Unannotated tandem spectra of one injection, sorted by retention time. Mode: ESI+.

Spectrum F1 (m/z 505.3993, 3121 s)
123.0486 5
130.1324 9
251.2988 5
298.3312 9
337.4175 4
361.3555 4
405.4776 5
435.4950 4
445.5229 3
447.2969 9
449.3717 14
458.5144 4
459.7657 4
463.4344 3
477.5766 8
487.4642 100
488.3968 23
496.7917 13

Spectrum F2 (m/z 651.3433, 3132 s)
277.2915 14
295.2878 100
322.0485 51
595.5536 6
632.3403 5
633.7540 36
634.4230 95

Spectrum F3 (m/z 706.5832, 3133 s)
184.0402 100
185.0358 35
186.0416 24
687.7369 5
688.7116 11

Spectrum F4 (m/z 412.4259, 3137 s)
95.0852 6
123.1169 4
171.0049 9
189.0155 23
282.3151 6
300.3261 37
301.1406 100
313.3297 3
324.3614 4
340.3854 3
366.3782 8
370.3676 19
382.4015 4
394.4032 17
395.3887 7
412.4285 49

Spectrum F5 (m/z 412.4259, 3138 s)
141.1174 4
282.3237 8
300.2935 46
301.1920 58
326.3679 8
338.1979 6
339.7530 4
352.4305 17
354.2973 7
355.3921 4
367.4066 5
368.4071 5
370.3308 38
374.3478 10
383.3445 8
394.4381 100
395.4234 59
404.3340 7

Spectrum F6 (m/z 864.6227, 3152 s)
104.1228 5
146.9810 4
184.0734 100
203.9412 4
231.8020 4
236.0297 11
284.2921 4
310.7136 4
404.7001 4
422.2893 5
474.8048 5
517.4002 4
522.5253 28
559.8686 4
611.4651 4
628.0807 4
681.6631 4
783.4832 4

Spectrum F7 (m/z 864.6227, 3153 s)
522.6409 10
540.5891 100
679.7560 31
702.7484 7
779.7374 4
805.6080 6
806.6672 23
846.7482 3

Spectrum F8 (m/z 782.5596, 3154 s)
183.9969 100
184.9858 19
186.0111 6
262.0125 5
599.6782 5
722.7140 5
723.6062 29

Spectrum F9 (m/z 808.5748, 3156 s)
184.0330 100
185.0217 20
186.0231 6
625.7532 3
726.7886 7
749.6426 12

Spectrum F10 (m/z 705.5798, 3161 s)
184.0208 100
185.0048 27
186.0232 10
686.7490 7
687.7239 11

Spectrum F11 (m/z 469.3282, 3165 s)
189.1399 9
217.1570 35
239.2773 6
329.3110 88
330.2457 19
369.4208 7
408.7197 8
411.4620 11
412.3977 11
424.2567 15
439.4918 8
451.4619 73
452.4556 100
454.3918 8

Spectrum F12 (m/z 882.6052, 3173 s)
184.0514 63
320.2484 6
565.5908 8
603.7632 7
626.1037 9
637.8829 6
697.8596 7
709.9362 6
767.9140 7
795.7131 100
796.7786 22
807.1766 17
822.7301 10
823.8090 15
824.7971 11
850.5236 8
864.8892 14
865.9093 8

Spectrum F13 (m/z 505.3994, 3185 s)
329.9028 4
378.3901 5
379.6646 4
393.4775 4
417.1340 6
423.9552 4
439.6509 4
444.3780 4
448.5018 4
449.4502 19
459.5388 4
460.4901 6
463.6587 5
469.5287 7
476.2299 4
487.5751 100
488.5692 17
497.0844 8

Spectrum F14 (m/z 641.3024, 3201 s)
249.2126 5
267.2247 67
340.0262 30
623.4788 17
624.3467 100

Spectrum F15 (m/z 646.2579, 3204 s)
308.3508 10
320.2953 10
342.3457 8
390.3189 12
427.4711 8
454.3916 10
528.6613 8
570.7520 12
583.7529 10
588.6226 9
590.5827 10
601.5511 13
610.5597 22
611.8416 9
616.3528 8
627.6993 27
628.6580 100
629.6619 39

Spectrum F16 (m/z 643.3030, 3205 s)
267.2246 35
268.2320 12
269.2210 15
340.0139 8
341.0157 6
342.0247 16
624.7614 6
626.2060 100

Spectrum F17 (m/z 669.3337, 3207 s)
283.2388 4
295.3433 4
311.2542 9
523.7030 8
543.6073 7
544.6172 29
545.6131 100
611.6011 7
612.5897 3
613.6016 6
619.5109 3
624.6042 4
650.6612 11
651.6680 24
652.7708 7

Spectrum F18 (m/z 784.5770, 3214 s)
183.9682 100
184.9784 22
185.9851 6
207.9566 5
577.6221 5
599.6589 5
630.7050 4
643.6654 20
686.6022 3
697.6467 6
724.5520 5
725.5632 10
726.6799 4
767.6194 3

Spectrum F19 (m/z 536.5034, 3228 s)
132.9036 7
149.0449 53
159.0956 6
167.0555 13
183.1128 12
221.0855 11
223.0618 10
262.2532 19
281.0511 89
283.9342 6
299.0617 100
326.9642 13
341.0180 10
344.9762 18
359.0254 12
415.0366 41
420.1196 7
465.8059 6

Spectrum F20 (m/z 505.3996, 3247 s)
123.0962 5
177.1706 5
267.2155 4
277.3350 3
291.3615 3
431.4955 4
439.4448 5
445.5025 3
447.5301 8
448.7357 5
449.5123 24
459.4553 7
469.4830 6
477.5053 6
486.4871 5
487.5443 100
488.4461 14
496.8279 17

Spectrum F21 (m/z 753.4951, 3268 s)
146.9819 8
184.0734 100
185.0773 9
548.4810 4
569.4523 5
570.4579 12
612.5068 15
655.4556 8
694.4382 5

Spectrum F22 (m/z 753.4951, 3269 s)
184.0287 20
185.0586 4
364.3219 6
569.7004 4
570.6420 7
571.5880 16
599.8345 4
611.6459 7
612.6556 100
639.7210 6
640.7402 6
655.7254 12
693.6237 19
694.6940 60
695.5884 88
696.6308 6
735.8922 13
736.7696 8

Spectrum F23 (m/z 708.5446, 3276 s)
124.9998 4
184.0733 100
185.0770 25
186.0776 11

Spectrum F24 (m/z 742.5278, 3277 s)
184.0734 61
204.1831 4
313.2739 18
314.2769 23
315.2800 12
599.5038 8
600.5069 12
601.5101 100

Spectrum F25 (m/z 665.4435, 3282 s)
133.0660 4
156.0232 3
184.0734 100
185.0775 11
211.8349 3
371.0438 4
470.3310 4
496.2740 5
497.2787 5
552.3619 4
553.3326 10
558.5861 4
563.8926 3
589.6077 3
607.4252 4
648.5563 7
649.1438 3
650.8297 4

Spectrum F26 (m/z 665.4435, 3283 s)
184.0546 45
185.0976 22
371.0680 14
519.7731 8
553.7389 11
587.7534 8
591.7156 12
603.7559 8
605.6650 10
607.6589 30
608.4559 10
609.6227 65
620.9428 7
630.7645 23
646.9068 15
647.6574 100
648.6754 81
656.9461 21

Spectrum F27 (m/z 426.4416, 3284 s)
101.9766 5
128.0776 6
155.0299 16
220.0536 5
231.1527 5
259.2689 39
270.1855 4
366.4198 9
367.1855 4
368.2856 12
369.3497 4
370.3980 12
380.3521 6
386.3155 7
391.3862 22
408.4213 100
409.4285 90
418.4716 11

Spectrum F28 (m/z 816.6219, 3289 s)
184.0138 22
629.7272 3
630.7792 7
631.6975 100
675.6888 70
718.6118 9
757.6304 12
758.6916 6
798.8277 8

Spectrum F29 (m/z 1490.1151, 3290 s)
732.6226 87
746.6335 13
758.6440 100
772.6377 13
915.6665 5
941.7328 6
1431.1798 5

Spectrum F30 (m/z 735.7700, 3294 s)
184.0734 100
185.0769 30
186.0777 31
187.0813 7
368.3888 21
369.3919 21

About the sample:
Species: Homo sapiens
Acquired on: LTQ Orbitrap Velos
Treatment: icMERS-CoV infection
Time: 0 h
Method: lipidomics LC-MS/MS, positive mode, HSS T3, LTQ Orbitrap Velos
Material: primary lung fibroblasts
Study: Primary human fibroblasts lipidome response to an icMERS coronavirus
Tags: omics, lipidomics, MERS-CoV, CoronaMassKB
